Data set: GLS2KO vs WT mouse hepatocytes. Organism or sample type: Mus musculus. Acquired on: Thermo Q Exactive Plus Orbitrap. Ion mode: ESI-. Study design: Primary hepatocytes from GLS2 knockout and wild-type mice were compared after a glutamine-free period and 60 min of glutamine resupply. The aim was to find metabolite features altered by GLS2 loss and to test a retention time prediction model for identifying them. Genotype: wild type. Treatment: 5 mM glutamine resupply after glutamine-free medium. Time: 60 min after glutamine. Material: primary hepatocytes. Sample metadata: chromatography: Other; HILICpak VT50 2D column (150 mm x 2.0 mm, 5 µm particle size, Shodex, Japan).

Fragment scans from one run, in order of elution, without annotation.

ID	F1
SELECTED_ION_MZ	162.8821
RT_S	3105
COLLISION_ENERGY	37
# Ion m/z,RA (%)
51.3382,21
72.9197,22
126.9054,100

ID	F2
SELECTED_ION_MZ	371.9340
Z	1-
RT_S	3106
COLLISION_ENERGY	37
# Ion m/z,RA (%)
126.9054,100

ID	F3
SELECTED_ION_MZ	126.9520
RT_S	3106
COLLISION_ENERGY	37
# Ion m/z,RA (%)
126.9052,100
127.0493,1

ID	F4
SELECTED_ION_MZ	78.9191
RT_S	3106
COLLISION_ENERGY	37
# Ion m/z,RA (%)
61.3560,1
63.8664,1
65.6448,1
68.1633,1
78.9190,100

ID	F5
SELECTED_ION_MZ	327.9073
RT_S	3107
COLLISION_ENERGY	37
# Ion m/z,RA (%)
126.9053,100

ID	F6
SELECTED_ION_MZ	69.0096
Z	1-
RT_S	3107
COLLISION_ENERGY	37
# Ion m/z,RA (%)
68.9960,100
69.0096,53

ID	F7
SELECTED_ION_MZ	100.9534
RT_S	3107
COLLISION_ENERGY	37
# Ion m/z,RA (%)
84.9515,100

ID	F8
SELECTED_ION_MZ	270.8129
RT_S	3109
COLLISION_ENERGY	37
# Ion m/z,RA (%)
126.9055,100

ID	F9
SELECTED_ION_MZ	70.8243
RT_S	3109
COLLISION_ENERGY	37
# Ion m/z,RA (%)
57.0022,94
65.5593,100

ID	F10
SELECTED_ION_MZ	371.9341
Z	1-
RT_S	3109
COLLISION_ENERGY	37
# Ion m/z,RA (%)
126.9054,100

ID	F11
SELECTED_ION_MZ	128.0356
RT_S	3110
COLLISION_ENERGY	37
# Ion m/z,RA (%)
51.5260,10
53.1105,12
70.7086,10
71.9375,11
74.7279,12
81.1822,10
85.8136,12
128.0359,100

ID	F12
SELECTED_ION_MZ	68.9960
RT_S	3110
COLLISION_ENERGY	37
# Ion m/z,RA (%)
54.6969,20
66.3775,18
68.9959,100
